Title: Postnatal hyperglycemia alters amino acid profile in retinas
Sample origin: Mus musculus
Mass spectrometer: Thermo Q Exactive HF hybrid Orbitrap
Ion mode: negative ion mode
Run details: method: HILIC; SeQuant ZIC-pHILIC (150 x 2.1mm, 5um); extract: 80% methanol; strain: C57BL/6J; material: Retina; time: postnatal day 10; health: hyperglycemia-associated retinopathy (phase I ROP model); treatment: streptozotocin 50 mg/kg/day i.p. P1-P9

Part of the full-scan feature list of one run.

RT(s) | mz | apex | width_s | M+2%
689 | 411.0745 | 8.3e4 | 19 | -
689 | 308.0805 | 4.7e4 | 20 | -
690 | 292.0582 | 1.2e5 | 17 | -
690 | 80.9640 | 1.0e5 | 243 | -
690 | 125.8991 | 6.9e4 | 81 | -
690 | 291.1306 | 6.4e4 | 13 | -
690 | 127.8959 | 4.2e4 | 17 | -
690 | 90.0265 | 4.0e4 | 7 | -
690 | 229.0434 | 3.1e4 | 17 | -
690 | 254.0334 | 2.8e4 | 9 | -
692 | 382.1004 | 1.3e5 | 12 | -
692 | 281.2480 | 2.3e4 | 30 | -
693 | 167.0427 | 1.3e5 | 17 | -
693 | 302.0545 | 3.5e4 | 9 | -
693 | 297.9720 | 2.4e4 | 6 | -
695 | 338.0725 | 5.0e4 | 14 | -
695 | 233.1539 | 2.2e4 | 8 | -
695 | 68.9945 | 1.9e4 | 37 | -
696 | 146.1407 | 7.4e4 | 9 | -
696 | 173.0556 | 6.2e4 | 17 | -
696 | 107.0652 | 2.7e4 | 16 | -
696 | 258.0377 | 2.5e4 | 6 | -
698 | 174.0871 | 1.4e5 | 14 | -
698 | 166.0169 | 5.6e4 | 15 | -
698 | 94.9960 | 3.0e4 | 49 | -
698 | 557.1030 | 2.9e4 | 8 | -
700 | 350.0725 | 1.4e5 | 14 | -
700 | 328.1274 | 9.2e4 | 13 | -
700 | 80.9640 | 9.1e4 | 62 | -
700 | 454.1260 | 7.8e4 | 11 | -
700 | 83.0238 | 5.8e4 | 14 | -
700 | 132.0555 | 5.2e4 | 5 | -
700 | 92.0241 | 4.5e4 | 14 | -
700 | 146.1090 | 4.3e4 | 14 | -
700 | 102.0732 | 3.4e4 | 14 | -
700 | 96.9838 | 3.0e4 | 13 | -
700 | 94.9629 | 3.0e4 | 17 | -
700 | 128.0602 | 2.8e4 | 13 | -
700 | 103.0136 | 2.1e4 | 8 | -
700 | 88.3861 | 1.9e4 | 13 | -
700 | 121.0395 | 1.9e4 | 31 | -
701 | 293.0987 | 1.4e5 | 11 | -
701 | 349.0885 | 1.4e5 | 11 | -
701 | 113.0344 | 9.6e4 | 16 | -
701 | 151.0551 | 3.5e4 | 14 | -
701 | 101.0596 | 3.5e4 | 65 | -
701 | 228.0634 | 3.0e4 | 15 | -
701 | 100.0392 | 2.8e4 | 23 | -
701 | 135.0300 | 2.0e4 | 20 | -
701 | 490.1399 | 1.6e4 | 8 | -
701 | 84.0443 | 1.6e4 | 15 | -
703 | 476.1645 | 1.3e5 | 10 | -
703 | 202.0023 | 4.5e4 | 11 | -
703 | 175.0009 | 4.3e4 | 12 | -
703 | 343.0754 | 3.3e4 | 8 | -
703 | 91.0387 | 2.8e4 | 16 | -
703 | 262.9730 | 2.7e4 | 14 | -
705 | 168.0422 | 9.4e4 | 14 | -
705 | 154.0263 | 9.1e4 | 14 | -
705 | 357.1065 | 8.1e4 | 11 | -
705 | 181.0130 | 7.5e4 | 18 | -
705 | 351.0934 | 7.0e4 | 11 | -
705 | 314.1119 | 6.3e4 | 11 | -
705 | 243.9909 | 5.1e4 | 14 | -
705 | 244.1289 | 5.0e4 | 12 | -
705 | 243.0746 | 4.9e4 | 14 | -
705 | 96.9860 | 4.1e4 | 12 | -
705 | 256.2358 | 3.0e4 | 21 | -
705 | 366.0675 | 2.9e4 | 21 | -
705 | 512.1777 | 2.7e4 | 8 | -
705 | 115.4427 | 2.1e4 | 19 | -
705 | 133.8859 | 2.0e4 | 13 | -
706 | 280.0352 | 1.0e5 | 11 | -
706 | 102.0360 | 5.4e4 | 17 | -
706 | 174.1226 | 4.8e4 | 17 | -
706 | 365.1245 | 4.3e4 | 9 | -
706 | 659.2317 | 3.9e4 | 8 | -
706 | 159.0288 | 3.3e4 | 21 | -
706 | 103.0518 | 2.8e4 | 17 | -
706 | 174.2055 | 2.4e4 | 11 | -
706 | 260.0882 | 1.9e4 | 12 | -
706 | 498.1460 | 1.8e4 | 8 | -
706 | 155.0644 | 1.7e4 | 56 | -
706 | 91.0287 | 1.5e4 | 15 | -
708 | 427.1247 | 1.4e5 | 11 | -
708 | 241.0112 | 7.6e4 | 17 | -
708 | 116.0705 | 5.0e4 | 42 | -
708 | 226.0478 | 3.4e4 | 17 | -
708 | 98.9726 | 3.1e4 | 14 | -
708 | 245.0557 | 2.8e4 | 15 | -
708 | 266.0406 | 2.8e4 | 6 | -
708 | 462.1493 | 2.0e4 | 9 | -
709 | 244.1266 | 6.1e4 | 17 | -
709 | 102.0736 | 4.8e4 | 11 | -
709 | 96.9853 | 4.4e4 | 14 | -
709 | 161.0556 | 4.1e4 | 18 | -
709 | 87.0439 | 2.9e4 | 29 | -
709 | 279.0829 | 2.4e4 | 10 | -
709 | 137.0232 | 1.8e4 | 24 | -
710 | 301.0651 | 5.3e4 | 9 | -
